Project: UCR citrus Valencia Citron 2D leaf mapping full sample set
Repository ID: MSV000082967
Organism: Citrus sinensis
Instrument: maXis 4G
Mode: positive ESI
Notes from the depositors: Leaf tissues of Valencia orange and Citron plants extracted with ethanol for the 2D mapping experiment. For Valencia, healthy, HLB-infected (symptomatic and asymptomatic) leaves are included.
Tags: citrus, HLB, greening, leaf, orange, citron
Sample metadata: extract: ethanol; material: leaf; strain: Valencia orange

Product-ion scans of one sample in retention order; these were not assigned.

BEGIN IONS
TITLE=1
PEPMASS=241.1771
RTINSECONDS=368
81.029 999
139.073 517
153.085 416
241.178 178
183.136 140
142.064 115
183.118 105
109.061 101
211.128 77
140.079 66
163.043 66
176.977 66
184.136 63
81.083 42
END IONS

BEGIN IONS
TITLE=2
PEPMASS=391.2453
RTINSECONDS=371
391.246 999
389.122 238
359.075 98
360.077 98
331.119 93
331.079 54
321.178 47
287.120 46
169.996 44
358.066 44
246.064 42
374.110 42
254.055 40
327.042 40
389.225 40
341.104 36
346.016 35
240.074 33
313.068 33
163.071 32
341.056 32
343.030 32
361.213 32
268.260 30
347.154 29
123.010 28
356.081 28
314.068 26
END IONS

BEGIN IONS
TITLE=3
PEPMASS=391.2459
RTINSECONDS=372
391.245 999
389.128 236
359.055 65
374.105 51
147.121 39
313.073 37
373.104 37
359.089 34
291.122 32
85.029 29
270.153 29
294.155 29
389.079 29
356.193 28
379.034 28
190.027 25
224.088 25
330.043 25
246.166 24
290.248 24
356.095 24
389.255 23
328.101 22
162.062 20
287.100 20
341.045 20
375.218 19
360.087 18
END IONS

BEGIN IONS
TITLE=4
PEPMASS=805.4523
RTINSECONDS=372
437.193 999
438.194 266
391.242 114
439.203 82
392.247 29
437.106 27
324.987 26
389.226 26
420.168 25
440.105 23
229.089 22
393.205 22
143.090 22
595.945 22
180.089 21
415.208 21
439.107 21
481.161 21
544.167 21
199.045 19
314.133 19
441.000 19
621.189 18
718.349 18
273.095 17
297.119 17
503.256 17
785.499 17
END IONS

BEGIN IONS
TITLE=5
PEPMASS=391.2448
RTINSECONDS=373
391.242 999
389.124 867
353.174 228
285.078 153
286.062 128
165.057 114
341.073 114
359.068 110
278.220 107
166.057 100
343.050 92
135.079 89
347.150 89
356.086 89
373.106 89
375.094 89
299.102 85
373.233 82
215.054 75
332.100 75
301.069 68
329.107 68
336.221 68
369.161 68
255.029 64
373.740 64
331.011 53
332.053 43
END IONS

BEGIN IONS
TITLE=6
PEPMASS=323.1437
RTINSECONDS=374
323.143 999
305.183 153
113.096 139
158.996 134
117.088 110
275.985 100
321.239 86
171.112 76
END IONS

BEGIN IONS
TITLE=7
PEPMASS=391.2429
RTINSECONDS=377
391.243 999
389.127 304
360.077 79
359.074 77
178.076 69
331.078 69
356.092 69
301.070 63
341.066 53
301.024 51
149.095 47
159.062 47
244.170 45
158.033 43
141.088 39
243.071 39
251.094 39
283.054 39
209.193 37
367.208 37
316.063 36
343.125 36
349.929 36
389.245 34
313.071 32
314.087 32
376.095 24
254.043 22
END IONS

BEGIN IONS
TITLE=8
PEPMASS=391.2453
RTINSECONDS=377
391.244 999
389.123 199
357.088 49
359.072 48
271.075 29
259.168 29
119.084 22
264.033 21
376.187 21
384.082 21
389.087 20
327.189 19
234.115 19
356.087 18
373.958 18
139.074 17
336.148 16
321.166 16
350.239 16
375.202 16
93.069 15
134.109 15
201.142 15
298.015 15
314.031 15
326.043 15
331.150 15
355.100 15
END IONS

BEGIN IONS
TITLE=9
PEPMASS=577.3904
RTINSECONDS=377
577.390 999
575.375 150
575.319 82
574.291 51
447.004 34
459.145 34
271.060 33
437.206 33
474.472 33
287.181 32
372.155 32
479.356 32
400.006 31
403.135 30
396.134 29
180.041 27
407.114 27
311.129 25
386.232 24
519.347 23
127.075 22
139.061 22
199.149 19
233.171 19
274.011 19
285.070 19
395.476 19
421.168 19
END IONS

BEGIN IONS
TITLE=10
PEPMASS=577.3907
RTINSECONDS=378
577.393 999
575.367 102
187.093 38
285.102 38
371.171 38
333.174 34
447.079 28
117.064 27
179.027 27
319.222 27
349.234 27
558.330 27
196.102 26
283.205 25
158.033 22
209.124 22
431.025 22
433.104 22
574.673 22
575.459 21
347.085 20
352.163 20
371.110 20
497.148 20
519.346 20
575.317 20
437.188 19
451.231 19
END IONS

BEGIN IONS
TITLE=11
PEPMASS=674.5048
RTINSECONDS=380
674.511 999
117.090 555
233.177 361
657.486 300
261.221 278
658.487 183
551.147 161
239.091 155
133.099 139
317.165 133
549.321 133
657.444 133
176.127 128
348.114 128
505.335 128
256.895 122
261.249 122
502.224 122
337.105 117
524.552 117
177.055 111
291.215 111
350.265 111
465.179 111
491.202 111
333.204 105
353.271 105
366.164 105
END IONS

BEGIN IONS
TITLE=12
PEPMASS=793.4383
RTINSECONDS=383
793.433 999
791.436 138
789.470 133
390.249 87
409.146 87
139.072 82
706.745 79
790.495 77
387.123 74
478.281 74
643.013 74
117.089 66
283.158 66
185.082 64
675.483 64
269.159 61
275.198 61
614.128 61
610.244 59
713.231 54
270.169 51
296.995 49
524.134 46
694.331 46
89.060 43
155.070 43
301.093 43
477.832 43
END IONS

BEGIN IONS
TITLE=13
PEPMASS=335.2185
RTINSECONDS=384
335.217 999
333.210 220
105.069 163
272.043 138
293.169 131
135.119 128
311.204 128
228.060 113
85.065 106
314.118 106
191.007 103
217.068 103
135.076 99
293.046 99
318.203 99
268.270 92
142.938 85
149.133 85
281.216 78
314.097 78
303.247 74
329.211 74
282.157 71
315.110 71
317.213 71
191.040 64
END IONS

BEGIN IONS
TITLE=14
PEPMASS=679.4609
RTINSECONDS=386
679.460 999
353.267 143
261.222 133
676.422 109
381.914 75
383.171 68
377.169 64
493.231 64
515.775 58
95.087 56
234.960 56
367.243 56
125.094 53
241.115 49
358.209 49
277.212 47
553.527 47
116.076 45
270.124 45
273.170 43
277.003 43
474.954 43
677.298 43
677.415 43
176.979 41
262.221 41
637.265 41
677.449 41
END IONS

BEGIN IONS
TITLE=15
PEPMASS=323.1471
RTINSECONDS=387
323.145 999
321.121 129
321.238 101
194.129 96
234.778 84
116.005 82
216.047 73
270.131 73
262.310 70
271.151 70
215.180 68
293.061 63
226.115 61
214.188 59
93.030 56
93.042 56
163.159 56
173.096 56
192.112 54
222.970 54
262.152 54
303.234 54
231.044 52
263.061 49
282.845 47
304.888 47
305.097 45
305.247 45
END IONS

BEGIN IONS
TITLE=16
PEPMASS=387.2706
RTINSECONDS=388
387.271 999
261.225 118
293.188 111
287.084 108
241.035 101
331.189 101
145.026 94
213.079 94
197.052 91
327.093 87
354.186 87
232.091 84
344.131 84
385.161 84
307.672 77
355.077 77
335.162 74
290.218 71
297.163 71
178.063 67
385.195 67
347.134 64
365.149 64
285.089 61
331.095 61
385.227 61
385.256 57
266.126 54
END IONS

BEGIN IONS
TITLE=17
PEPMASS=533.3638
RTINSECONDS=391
533.367 999
530.330 67
461.211 63
531.162 59
123.116 52
347.964 52
430.094 50
265.186 46
240.977 44
300.114 44
382.109 42
434.143 42
488.078 42
301.157 40
492.245 40
281.104 38
175.133 36
472.150 36
111.046 34
473.234 33
495.197 33
302.884 31
354.958 31
490.072 31
408.118 29
315.194 27
527.108 27
313.195 25
END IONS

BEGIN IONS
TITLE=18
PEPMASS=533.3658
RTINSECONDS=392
533.365 999
531.286 163
530.768 64
291.110 60
150.085 58
442.989 54
88.084 52
480.568 52
479.114 50
151.030 48
240.975 48
97.104 46
147.121 44
291.954 44
357.335 44
529.187 42
531.364 40
297.088 38
344.132 38
293.103 36
345.122 36
473.233 36
291.155 34
357.171 34
489.338 34
499.193 34
274.963 32
359.032 32
END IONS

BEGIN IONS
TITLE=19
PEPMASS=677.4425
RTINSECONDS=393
677.443 999
675.430 78
221.030 38
297.201 35
81.066 34
117.087 34
305.036 34
97.097 33
341.083 28
635.279 27
400.173 25
165.055 23
594.995 23
629.270 23
675.767 23
674.317 22
360.893 21
671.845 21
674.600 21
414.651 20
655.140 20
208.136 19
264.968 19
373.132 19
497.064 19
233.172 18
235.084 18
329.194 18
END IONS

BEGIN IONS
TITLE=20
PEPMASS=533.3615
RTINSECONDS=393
533.363 999
531.294 311
303.154 109
134.042 80
409.160 76
531.357 76
267.094 66
508.167 64
177.132 58
130.123 51
530.309 51
267.044 47
452.319 47
181.087 45
308.157 45
340.071 45
359.208 45
391.159 45
471.150 45
341.091 43
178.159 41
307.143 39
485.173 35
108.088 33
454.812 29
283.181 25
END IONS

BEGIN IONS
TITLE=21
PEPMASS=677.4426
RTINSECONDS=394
677.444 999
675.433 47
502.223 30
81.070 26
343.116 25
115.073 22
186.097 20
420.681 20
564.325 20
151.113 19
447.303 19
521.188 19
533.413 19
353.279 17
411.104 16
654.761 16
666.316 16
313.207 15
512.836 15
175.129 14
519.338 14
237.081 14
447.069 14
675.099 14
675.508 14
657.496 13
674.404 13
199.108 11
END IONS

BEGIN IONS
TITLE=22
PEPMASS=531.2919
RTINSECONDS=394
531.286 999
511.856 227
529.338 227
251.061 185
89.055 168
315.870 168
177.130 161
247.146 161
328.682 155
337.102 155
367.179 144
141.125 138
441.001 132
117.087 126
231.015 120
321.171 120
430.850 114
507.497 114
514.319 108
155.067 102
330.242 102
421.296 96
463.175 96
482.812 96
427.965 90
474.837 90
529.288 90
417.082 78
END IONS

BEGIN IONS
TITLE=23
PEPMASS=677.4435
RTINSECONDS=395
677.445 999
675.425 39
387.233 26
449.055 23
500.987 23
355.116 18
649.969 18
365.411 18
391.014 17
397.050 16
281.010 15
612.094 13
675.370 13
166.080 12
287.100 11
341.923 11
368.200 11
429.051 11
317.150 11
439.062 11
613.156 11
642.055 11
573.183 9
241.017 8
672.811 8
END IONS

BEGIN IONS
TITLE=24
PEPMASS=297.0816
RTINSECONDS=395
283.028 999
225.043 719
267.002 488
281.051 384
284.028 300
265.021 224
209.014 212
285.030 204
248.985 172
81.066 168
254.982 168
268.002 160
210.995 136
233.040 136
266.015 136
210.002 128
232.018 120
189.023 112
110.100 108
195.007 104
231.000 104
205.027 100
234.983 100
223.027 96
285.010 96
227.023 92
76.927 88
247.028 88
END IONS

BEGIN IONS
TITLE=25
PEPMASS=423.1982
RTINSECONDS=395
423.198 999
211.052 101
232.974 101
82.027 97
101.096 94
226.043 94
225.072 90
333.890 83
110.033 80
137.093 76
162.897 76
299.086 69
123.113 66
121.101 62
238.031 62
370.195 62
289.956 52
373.054 49
235.139 45
309.164 45
294.006 42
355.059 42
END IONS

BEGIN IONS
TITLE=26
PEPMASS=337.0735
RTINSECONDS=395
337.075 999
335.222 142
193.006 45
137.059 38
251.100 38
207.132 35
300.066 32
249.180 31
283.037 31
301.078 31
301.007 29
221.877 28
238.059 25
273.179 23
END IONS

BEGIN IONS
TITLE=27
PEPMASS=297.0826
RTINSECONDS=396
283.030 999
266.999 498
281.050 498
284.032 353
225.041 333
265.020 203
209.011 122
282.049 122
267.996 121
227.019 105
226.040 98
268.995 88
248.990 86
285.029 86
207.033 76
223.027 76
229.003 48
297.081 41
266.016 40
268.970 34
211.005 32
283.996 32
286.036 32
223.098 30
191.989 29
210.990 29
133.015 26
192.010 25
END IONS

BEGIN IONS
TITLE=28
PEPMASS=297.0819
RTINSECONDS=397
283.029 999
266.998 599
281.050 494
225.042 467
265.021 364
209.012 293
227.026 237
282.045 220
248.988 152
284.032 147
226.041 114
268.001 103
91.054 100
191.003 100
211.010 97
266.020 97
223.030 92
195.002 85
246.995 78
213.009 71
229.003 65
207.037 62
268.995 62
210.006 59
165.043 52
179.111 49
132.992 47
164.975 46
END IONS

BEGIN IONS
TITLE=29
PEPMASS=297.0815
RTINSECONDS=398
283.030 999
266.998 546
281.049 448
267.999 407
265.012 345
297.080 299
268.994 288
225.048 242
248.986 242
205.009 227
95.066 221
227.039 170
227.023 155
282.049 155
151.111 149
284.046 149
178.998 139
266.018 134
266.961 129
225.024 124
127.107 118
196.070 118
200.947 118
209.026 118
215.026 113
295.234 113
221.007 108
226.035 108
END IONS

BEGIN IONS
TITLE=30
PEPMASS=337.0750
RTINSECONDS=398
337.077 999
224.064 111
150.991 107
208.958 99
143.093 88
175.110 80
196.972 80
212.016 76
163.110 72
285.987 69
297.071 53
250.181 50
END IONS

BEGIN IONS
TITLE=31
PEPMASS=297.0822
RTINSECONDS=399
283.028 999
281.050 778
266.990 643
278.951 432
295.226 432
227.994 384
225.037 355
247.094 327
285.112 327
186.025 307
267.998 307
168.082 298
95.082 288
248.994 288
280.972 288
227.045 279
231.035 279
239.184 279
239.241 279
239.263 279
265.023 279
225.010 269
237.062 269
243.208 269
281.173 259
290.983 259
149.074 250
190.956 240
END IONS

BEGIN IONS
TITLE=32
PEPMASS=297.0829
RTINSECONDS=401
266.999 999
283.034 874
105.035 593
273.112 546
199.047 515
227.037 500
265.249 500
160.010 468
271.110 453
292.201 453
203.067 406
214.117 406
242.030 406
255.085 406
150.059 390
137.100 375
139.983 375
180.969 375
209.125 375
266.060 375
271.051 375
278.146 375
97.098 359
281.155 359
END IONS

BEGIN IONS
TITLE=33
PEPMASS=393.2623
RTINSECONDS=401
393.261 999
391.241 144
341.090 102
133.063 94
164.015 89
229.153 79
235.114 69
223.158 67
358.103 67
235.133 64
88.951 62
235.078 57
207.068 55
284.995 55
371.089 55
253.144 50
281.103 50
369.195 50
370.288 50
375.251 50
389.040 50
175.129 47
192.886 47
322.897 47
109.061 45
126.969 45
214.005 45
267.197 45
END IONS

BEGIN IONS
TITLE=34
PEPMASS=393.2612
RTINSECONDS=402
393.259 999
348.165 108
357.684 103
119.093 86
367.108 86
391.236 81
283.947 79
369.036 79
341.102 74
123.082 69
225.003 69
391.127 66
262.052 64
322.176 62
331.858 62
162.013 59
331.179 59
359.231 59
171.981 57
237.060 57
232.044 54
303.237 54
331.220 54
245.007 52
374.776 52
213.038 49
277.050 49
345.055 49
END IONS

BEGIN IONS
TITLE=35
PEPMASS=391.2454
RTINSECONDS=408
391.244 999
318.960 101
389.122 96
370.174 94
199.169 91
217.013 83
389.251 81
375.278 73
312.988 65
313.067 62
297.972 60
389.689 60
192.109 57
202.106 55
286.097 55
293.123 49
324.156 44
331.079 44
389.013 44
229.050 42
332.082 42
372.066 42
271.166 34
389.470 34
318.198 31
END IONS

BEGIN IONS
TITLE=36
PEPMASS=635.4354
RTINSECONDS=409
635.434 999
633.415 317
281.896 71
633.365 66
490.139 57
576.731 53
166.132 50
248.135 47
327.231 44
472.005 41
568.308 41
431.160 38
374.168 36
565.969 35
581.065 35
367.166 33
374.021 33
382.145 33
449.210 33
567.213 33
632.433 32
517.215 30
282.281 27
325.150 27
287.120 24
297.237 24
577.262 23
632.355 23
END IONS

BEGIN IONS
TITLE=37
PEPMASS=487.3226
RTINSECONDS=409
487.322 999
305.197 75
373.258 71
357.193 67
470.338 65
291.062 63
298.221 61
175.067 59
346.981 59
289.175 57
282.172 53
442.051 51
406.176 49
194.978 45
254.967 43
339.197 43
415.931 37
389.284 35
454.273 35
233.178 28
385.190 28
429.200 28
275.011 26
465.442 26
365.195 24
426.130 24
END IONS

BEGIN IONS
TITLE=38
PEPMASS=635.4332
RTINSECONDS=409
635.434 999
633.424 129
633.369 98
197.107 52
408.158 43
496.651 39
632.352 39
632.391 36
578.405 34
465.764 32
115.075 31
125.095 30
247.128 30
570.595 30
262.927 28
211.068 27
447.238 27
573.340 27
562.136 26
323.146 24
417.053 24
480.202 24
633.298 24
440.903 23
487.069 23
542.980 23
246.849 22
461.326 22
END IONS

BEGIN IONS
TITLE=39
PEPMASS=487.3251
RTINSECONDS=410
487.327 999
348.200 122
182.994 102
286.910 99
227.066 89
429.232 82
327.182 79
339.024 73
377.278 73
209.069 69
267.158 69
125.094 66
191.102 59
144.142 56
174.989 53
256.099 53
334.180 53
239.972 49
317.216 49
344.074 49
231.088 46
293.984 46
345.096 46
357.143 46
387.186 46
483.243 46
END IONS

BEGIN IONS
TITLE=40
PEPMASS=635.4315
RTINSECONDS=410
635.435 999
633.412 290
632.376 95
633.361 95
541.813 51
339.145 45
352.042 42
364.088 34
580.216 34
260.915 33
277.209 33
326.128 33
256.993 32
339.186 30
244.994 28
280.943 28
501.194 28
438.988 26
96.051 25
354.914 25
133.061 24
461.321 24
323.146 23
353.223 23
405.160 23
117.092 21
188.918 21
340.255 21
END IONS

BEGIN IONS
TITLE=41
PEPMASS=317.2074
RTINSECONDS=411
317.209 999
299.196 134
225.045 131
315.185 109
252.032 81
223.063 78
186.030 73
237.120 70
299.063 70
303.991 67
95.087 64
136.932 64
132.023 59
283.034 59
300.071 59
225.149 56
149.058 53
300.203 50
224.057 48
184.958 45
277.213 42
259.108 39
279.223 34
END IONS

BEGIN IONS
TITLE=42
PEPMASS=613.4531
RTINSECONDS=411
317.206 999
318.219 440
117.091 298
175.129 149
610.361 133
393.198 123
341.074 91
373.710 84
398.194 84
569.752 81
191.135 78
283.029 78
157.121 68
235.184 68
599.617 68
113.059 65
351.175 65
449.224 65
229.097 61
389.236 61
577.363 61
291.214 58
171.112 55
195.010 55
311.016 55
473.279 55
505.272 55
273.167 52
END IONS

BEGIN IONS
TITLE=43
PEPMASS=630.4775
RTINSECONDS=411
351.179 999
333.170 696
334.178 337
630.479 265
317.215 188
316.160 149
436.659 149
437.184 145
283.125 137
355.189 137
609.370 132
352.187 128
544.263 128
526.256 120
627.393 120
628.353 120
276.858 115
408.256 115
481.131 115
262.933 107
316.091 102
233.128 98
628.426 98
219.158 94
245.098 94
504.356 94
121.064 90
335.182 90
END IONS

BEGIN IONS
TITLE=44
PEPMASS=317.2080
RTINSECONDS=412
317.207 999
299.199 267
225.043 142
298.304 98
300.145 98
187.128 95
181.120 83
177.129 80
149.058 71
223.058 71
145.098 68
224.065 68
237.100 65
257.198 65
89.940 59
187.110 59
273.303 59
149.098 56
227.045 56
102.085 53
209.028 53
274.993 53
111.077 41
279.198 41
END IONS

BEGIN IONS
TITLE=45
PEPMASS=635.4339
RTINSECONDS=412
635.433 999
633.412 169
632.387 150
633.368 112
333.171 82
369.221 76
469.163 61
633.320 53
577.634 49
331.183 47
339.217 46
589.257 46
115.960 44
306.214 42
339.067 42
546.288 42
337.105 40
437.173 38
520.251 38
254.945 36
338.105 36
616.309 36
408.245 34
631.486 34
521.224 32
215.114 30
251.120 30
506.346 30
END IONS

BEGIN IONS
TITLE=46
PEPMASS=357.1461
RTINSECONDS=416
357.147 999
332.193 192
195.137 163
93.067 135
313.031 115
241.145 91
329.058 91
337.214 91
239.068 86
355.146 86
192.035 67
245.221 58
206.994 53
289.901 53
END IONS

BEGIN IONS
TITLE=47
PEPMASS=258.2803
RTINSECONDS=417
258.282 999
157.047 145
159.982 133
240.284 65
END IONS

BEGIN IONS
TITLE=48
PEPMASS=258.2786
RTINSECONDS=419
258.280 999
194.082 177
240.185 164
225.053 148
131.071 144
147.053 144
151.115 136
186.085 136
229.124 119
178.046 107
202.877 107
250.179 107
93.043 103
250.021 103
97.100 99
230.982 99
234.155 95
231.088 82
109.100 78
147.077 74
219.090 74
159.019 70
165.079 70
195.107 70
177.051 66
185.128 62
205.107 62
END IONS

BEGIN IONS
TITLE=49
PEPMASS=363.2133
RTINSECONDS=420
363.213 999
301.221 190
134.020 156
130.052 152
143.094 135
361.263 135
224.079 122
269.099 122
294.118 122
128.987 118
343.229 118
81.033 114
261.049 114
249.182 93
340.043 93
211.015 89
335.126 89
282.190 84
139.085 80
225.102 80
293.938 80
295.930 80
325.971 80
353.267 80
356.213 80
117.091 76
233.025 76
247.077 76
END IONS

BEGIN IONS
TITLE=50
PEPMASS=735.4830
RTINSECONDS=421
735.486 999
733.468 222
733.413 89
220.106 61
519.241 59
387.218 57
267.169 54
117.089 50
203.101 50
358.899 48
107.085 45
732.541 43
595.322 41
176.135 39
543.235 39
377.180 38
466.653 38
291.143 36
403.128 34
629.097 34
690.979 34
351.107 32
400.664 32
457.325 32
460.217 32
506.521 32
369.214 30
388.159 30
END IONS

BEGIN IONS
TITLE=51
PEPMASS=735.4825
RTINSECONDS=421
735.489 999
733.470 190
732.541 42
261.219 38
508.672 38
353.156 37
462.297 37
584.228 37
230.103 34
292.829 33
365.031 33
388.930 32
573.182 32
276.203 30
609.785 30
732.785 30
305.075 29
339.184 29
460.298 29
611.141 29
233.173 26
175.133 25
293.078 25
447.939 25
531.327 25
630.797 25
697.025 25
331.155 24
END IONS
